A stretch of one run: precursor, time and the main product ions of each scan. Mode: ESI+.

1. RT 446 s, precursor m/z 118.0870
99.9488;143
118.0877;1000

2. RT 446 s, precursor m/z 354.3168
96.0164;133
99.0578;129
117.0722;110
145.1039;180
156.1159;180
177.1277;133
216.0781;203
226.1095;108
255.0922;153
264.7334;110
279.0507;155
290.9624;104
293.2692;90
293.9315;145
295.2788;151
302.2482;117
308.9037;100
313.2924;342
314.2905;166
331.3077;810
336.3238;170
338.3524;131
349.3074;96
354.3158;1000

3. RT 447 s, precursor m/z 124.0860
115.9623;78
124.0868;1000

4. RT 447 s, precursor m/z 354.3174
95.0307;38
99.0589;107
101.0396;107
133.1259;26
215.1841;148
226.0976;117
226.1958;107
255.1539;55
289.2526;110
293.2495;147
309.1165;67
313.2175;143
313.2876;217
314.2969;147
314.8567;86
315.1888;64
330.8099;117
331.3017;1000
332.3004;535
338.0282;98

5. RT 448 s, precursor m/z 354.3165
99.0682;81
117.0708;147
135.0805;43
148.0849;62
151.1135;71
168.8758;70
180.8685;80
219.8893;77
235.0511;60
239.0838;80
239.2060;36
253.2901;69
287.8140;52
300.0317;45
313.2962;484
314.2907;53
330.2554;61
331.3015;1000
331.9226;22
332.3061;339
333.2912;95
345.2911;51
354.3180;842

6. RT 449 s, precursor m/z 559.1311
162.9124;124
202.9922;84
223.0744;146
223.1249;120
226.0334;131
283.0439;38
300.0669;34
330.9932;95
351.7711;81
359.8521;77
365.2379;66
373.1037;126
502.7850;91
515.2704;69
519.1454;61
520.1967;80
541.4084;63
542.5880;111
559.1312;1000

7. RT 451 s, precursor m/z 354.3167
95.0143;164
99.0613;197
111.0642;118
113.0920;88
127.0918;71
131.0833;39
147.0824;162
167.1293;120
227.1327;82
285.0233;87
286.3106;92
295.1885;60
295.2823;25
296.2211;56
300.0258;73
313.2940;256
314.2591;67
314.2937;91
315.2864;76
326.8315;144
331.3025;723
332.3112;150
342.0792;31
354.3180;1000

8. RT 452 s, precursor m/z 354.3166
101.0475;176
111.0608;165
113.0754;332
117.0709;103
149.0961;136
167.1215;138
175.1261;163
222.9435;130
249.2578;114
302.2536;130
310.3421;167
313.2906;332
314.3010;129
318.7732;163
329.2523;107
331.3024;1000
332.3000;96
349.9172;31
354.3126;442

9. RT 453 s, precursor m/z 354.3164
97.0475;113
100.0616;97
112.0845;65
113.0774;258
117.0760;107
127.1455;73
131.0832;158
143.0869;77
147.0805;100
153.1633;76
245.2207;86
294.1570;30
308.2261;92
311.2704;69
313.2926;191
314.2871;18
315.2917;86
331.1756;57
331.3020;1000
332.2283;76
332.2776;72
332.3061;290
333.2497;77
336.2981;35
349.3120;169
354.3156;630

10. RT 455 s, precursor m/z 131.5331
98.9569;565
111.0173;617
113.0601;852
126.9624;1000

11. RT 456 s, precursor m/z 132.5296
98.9626;460
111.0183;1000
112.0168;48
117.9605;340
118.9660;296
127.9503;248

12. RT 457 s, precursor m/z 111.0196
100.0166;1000

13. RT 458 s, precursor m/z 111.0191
88.0031;565
100.0095;185
106.0153;806
109.0153;783
111.0204;1000

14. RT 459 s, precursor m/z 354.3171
97.0459;151
103.0561;94
129.0769;113
133.0970;61
147.0831;56
148.0848;62
149.0830;69
167.1272;55
225.1902;109
250.2041;76
289.7915;56
295.2747;57
296.2854;73
308.2252;55
313.2916;144
314.2940;72
331.2408;48
331.3005;1000
332.2501;76
332.3029;308
333.3042;88
333.8396;64
334.3007;94
349.3030;48
354.3193;756

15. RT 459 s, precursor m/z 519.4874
123.1132;169
192.0608;110
215.0509;79
223.0624;124
302.7893;121
309.2401;119
315.0778;54
366.9795;94
376.6996;108
380.3619;99
381.3524;139
446.3903;330
447.3927;234
519.4806;1000

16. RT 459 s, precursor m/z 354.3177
77.0120;83
98.0503;65
99.9885;66
107.0884;60
113.0758;120
126.1329;71
131.0899;56
147.0836;62
252.2732;45
264.2679;63
266.7885;58
271.2257;88
295.2900;49
313.2896;429
331.2521;72
331.3019;641
331.7223;15
331.9073;65
332.3067;124
332.7500;23
336.3284;49
354.3156;1000

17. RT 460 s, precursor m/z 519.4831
123.1196;150
222.8854;74
233.0287;70
244.0534;102
284.8158;57
340.9891;70
380.3558;100
407.7423;35
436.6830;66
446.3957;154
447.3992;116
460.9817;73
462.8701;59
475.9178;51
476.1926;52
479.0928;67
505.2559;53
517.3806;63
517.4672;49
517.5857;94
519.4879;1000

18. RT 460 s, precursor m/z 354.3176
80.9520;63
95.0896;71
97.0975;19
113.0803;61
127.0928;127
131.0852;116
145.1206;67
155.1151;66
193.1472;47
208.8716;40
237.2091;40
242.0471;129
295.3006;65
310.3220;42
313.2928;251
314.3099;47
316.1049;28
316.7606;53
331.3017;1000
332.2663;75
332.3021;164
333.3203;54
337.2173;61
349.2827;40
352.3672;74
354.3179;985

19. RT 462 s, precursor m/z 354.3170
95.0155;61
99.0627;93
100.0261;72
131.0849;115
147.0815;249
255.1988;47
259.2377;83
283.2270;121
287.8128;66
313.3102;212
320.8117;106
331.3036;799
332.3003;425
333.2745;58
333.8166;74
350.3241;95
354.3202;1000

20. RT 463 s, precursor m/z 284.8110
183.9872;874
202.8722;695
205.0767;1000
217.8776;705
228.1192;726
230.8583;516
256.9201;526
283.2536;147

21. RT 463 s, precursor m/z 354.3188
75.0258;173
85.1017;95
89.0651;74
99.0618;146
113.0886;101
114.0769;49
117.0787;124
140.0886;113
198.2291;70
223.1761;81
230.1331;63
253.2931;43
257.2426;68
280.8947;75
283.1748;61
291.2249;38
306.2714;96
313.2917;325
318.2439;58
331.3040;542
331.8210;84
332.2996;352
333.2883;73
349.2914;72
351.9336;55
352.3752;78
354.3150;1000

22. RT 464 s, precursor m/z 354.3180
77.0030;171
96.9910;130
99.0599;115
101.0412;139
103.0552;56
113.0742;89
147.0743;174
155.0001;150
184.8897;84
272.0138;90
275.2333;136
295.2865;78
296.2786;40
313.2956;386
314.2918;98
331.3037;902
332.3065;253
333.2939;267
352.3611;104
354.3160;1000

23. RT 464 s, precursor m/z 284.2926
123.1148;93
141.1242;116
153.1240;115
210.1015;87
230.8787;59
233.8976;128
235.8961;81
243.8767;72
261.8960;128
262.8978;57
282.2818;75
284.2953;1000

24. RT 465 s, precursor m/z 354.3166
77.0043;107
95.0184;75
99.0610;132
115.9648;50
116.0818;112
117.0708;66
127.0903;62
131.0877;177
147.0836;92
162.9077;92
166.0946;62
167.8922;39
183.1565;54
197.1853;64
235.2448;104
246.2108;69
254.8752;92
274.1554;75
277.2113;85
296.2461;74
313.2943;389
314.2939;186
315.2989;65
318.1398;64
328.0903;77
331.3034;897
331.3646;68
332.3134;134
337.9909;14
350.2799;39
354.3184;1000

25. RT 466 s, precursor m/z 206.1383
188.1248;280
190.0875;137
206.1353;1000

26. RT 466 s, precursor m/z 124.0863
115.9628;268
124.0875;1000

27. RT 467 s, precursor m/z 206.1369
147.0930;278
147.9648;188
161.9714;204
188.1208;235
206.1385;1000

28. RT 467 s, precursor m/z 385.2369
192.1750;475
198.9696;532
219.1053;184
247.8925;1000
305.2383;284
324.8073;376
327.0129;121
338.3370;362
367.3291;546
379.7579;369
383.2345;234

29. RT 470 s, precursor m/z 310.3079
127.0767;339
135.1258;274
139.1070;237
198.8730;182
293.2755;234
310.3075;1000

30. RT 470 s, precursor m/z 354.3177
95.0147;88
99.0625;113
100.0641;135
101.0413;82
103.0588;142
113.0773;261
118.0419;69
127.0978;73
129.0698;209
131.0896;137
153.1581;83
154.1027;144
156.0819;78
248.0928;65
280.1617;80
295.2770;71
311.2733;65
313.2993;151
330.1006;92
331.3011;1000
331.9167;50
332.2999;392
333.8257;47
338.3419;42
349.3049;61

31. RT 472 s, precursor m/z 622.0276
209.0302;115
212.0970;56
227.9206;47
228.9048;66
230.9612;66
248.9177;69
269.9384;184
291.2177;70
296.9661;63
350.9662;84
351.9653;25
359.9477;56
373.9624;101
393.9655;120
397.7497;69
415.9613;65
416.9640;81
455.9886;97
476.0046;179
477.9958;24
540.0125;69
541.3164;66
559.0169;53
576.8947;54
581.3787;35
587.9977;80
601.2346;76
619.5001;40
622.0320;1000

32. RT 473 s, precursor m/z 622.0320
228.1224;90
228.9083;72
247.9956;52
250.9068;64
252.9236;99
291.8277;46
296.9361;63
326.0709;104
332.0310;55
348.9123;58
351.0090;78
393.9704;58
417.2576;41
425.3546;108
475.9951;19
538.8201;52
539.9968;135
540.9582;58
540.9990;58
559.0074;99
578.7874;46
586.1878;68
586.6257;55
622.0312;1000

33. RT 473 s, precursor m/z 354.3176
93.0343;50
95.0012;74
99.0604;105
101.0434;99
125.0811;81
127.0864;88
131.0870;122
147.0780;70
153.1092;92
163.0903;58
165.1612;77
171.1154;60
245.2309;89
249.2604;71
253.2272;43
313.2916;118
314.2860;140
331.3011;521
331.3468;75
332.3081;76
351.8269;42
352.3519;66
354.3185;1000

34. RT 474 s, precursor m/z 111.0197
88.0036;1000
88.9991;736
100.0119;736

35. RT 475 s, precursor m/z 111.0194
91.3102;69
99.5108;1000
99.5808;33
108.5155;294
109.5115;294

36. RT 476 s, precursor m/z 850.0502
184.0794;528
192.8470;204
232.9176;200
270.0994;264
280.2610;255
284.8116;370
328.8574;311
391.7513;221
402.7167;345
403.4274;102
464.9826;213
542.0965;145
544.9867;264
546.7497;213
563.9695;170
580.1646;81
606.9233;230
652.7762;77
669.6418;140
675.9742;247
676.0408;89
684.5051;260
686.4503;136
696.7234;170
724.4615;226
739.0154;217
759.5197;243
772.6127;204
788.7408;306
807.8489;132
807.9966;1000
809.0259;204
810.0212;285
812.5129;200
846.6622;196
850.0403;532

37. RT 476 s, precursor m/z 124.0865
107.0630;54
124.0850;1000

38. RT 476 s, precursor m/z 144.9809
84.9570;280
120.9719;311
121.9685;1000
122.0682;51
144.9823;949

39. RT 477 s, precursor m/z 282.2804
85.0926;916
97.1037;482
100.0827;783
223.1255;735
223.2433;735
240.2753;759
241.2707;1000
264.9662;699
280.2614;542

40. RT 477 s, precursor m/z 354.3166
89.0408;65
97.1032;87
99.0637;93
100.0626;66
101.0384;65
103.0718;67
113.0547;47
113.0773;89
114.0862;98
117.0520;65
117.0740;68
121.0708;64
131.0869;61
147.0840;55
149.1028;64
173.1146;98
205.1642;79
215.1256;47
229.1942;55
247.2111;76
251.2174;61
251.2603;28
292.9151;56
313.2889;176
314.2857;47
314.3100;68
330.7793;40
331.2983;897
331.7152;56
331.7632;27
332.3053;200
333.2740;67
333.3001;89
333.8258;80
349.3039;88
354.3153;1000

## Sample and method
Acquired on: maXis
Method: C18 reverse phase, ESI positive, maXis
Run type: pooled QC
Data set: Children Saliva
Repository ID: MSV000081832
